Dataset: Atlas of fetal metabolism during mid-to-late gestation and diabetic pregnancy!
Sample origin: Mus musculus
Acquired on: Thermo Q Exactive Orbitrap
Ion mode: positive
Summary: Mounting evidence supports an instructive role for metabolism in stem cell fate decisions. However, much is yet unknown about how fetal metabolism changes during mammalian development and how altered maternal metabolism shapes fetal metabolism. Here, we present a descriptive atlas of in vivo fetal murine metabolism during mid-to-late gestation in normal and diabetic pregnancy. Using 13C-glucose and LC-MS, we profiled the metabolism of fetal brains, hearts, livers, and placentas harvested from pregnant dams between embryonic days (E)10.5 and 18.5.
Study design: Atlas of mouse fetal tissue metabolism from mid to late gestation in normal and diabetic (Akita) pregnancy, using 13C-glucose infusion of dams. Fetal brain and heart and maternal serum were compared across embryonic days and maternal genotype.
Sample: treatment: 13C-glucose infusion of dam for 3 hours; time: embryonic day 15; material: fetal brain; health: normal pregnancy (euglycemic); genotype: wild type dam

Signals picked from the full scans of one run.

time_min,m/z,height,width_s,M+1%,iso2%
5.36,452.1225,2.6e4,15,-,-
5.36,217.1543,2.5e4,25,-,-
5.36,100.1122,2.4e4,66,-,-
5.36,134.0764,2.0e4,22,-,-
5.36,141.1132,1.8e4,31,-,-
5.36,213.0157,1.2e4,31,-,-
5.41,212.0862,1.4e5,38,-,-
5.41,224.1123,1.4e5,31,-,-
5.41,216.0975,1.1e5,25,-,-
5.41,158.0445,1.0e5,25,-,-
5.41,396.1076,7.0e4,16,-,-
5.41,245.0893,6.9e4,25,-,-
5.41,247.1024,5.6e4,25,-,-
5.41,278.1339,4.2e4,22,-,-
5.41,188.1278,4.1e4,41,-,-
5.41,238.0739,4.0e4,22,-,-
5.41,182.1020,3.7e4,28,-,-
5.41,359.1835,3.3e4,25,-,-
5.41,104.0427,2.9e4,34,-,-
5.41,391.1808,2.8e4,12,-,-
5.41,238.1277,2.8e4,28,-,-
5.41,380.1904,2.6e4,53,-,-
5.41,491.1901,2.5e4,19,-,-
5.41,248.1057,2.5e4,44,-,-
5.41,282.0826,2.3e4,22,-,-
5.41,260.0694,1.8e4,22,-,-
5.41,186.0759,1.7e4,38,-,-
5.41,616.0717,1.6e4,31,-,-
5.41,247.1285,1.4e4,25,-,-
5.46,292.1494,1.5e5,19,19,-
5.46,212.0622,1.2e5,25,-,-
5.46,422.1036,5.4e4,19,-,-
5.46,312.1645,5.0e4,19,-,-
5.46,197.0530,4.7e4,25,-,-
5.46,244.1954,4.7e4,25,-,-
5.46,339.1754,3.8e4,19,-,-
5.46,244.0527,3.6e4,19,-,-
5.46,127.0501,2.5e4,16,-,-
5.46,152.0373,2.3e4,22,-,-
5.46,347.1550,2.2e4,22,-,-
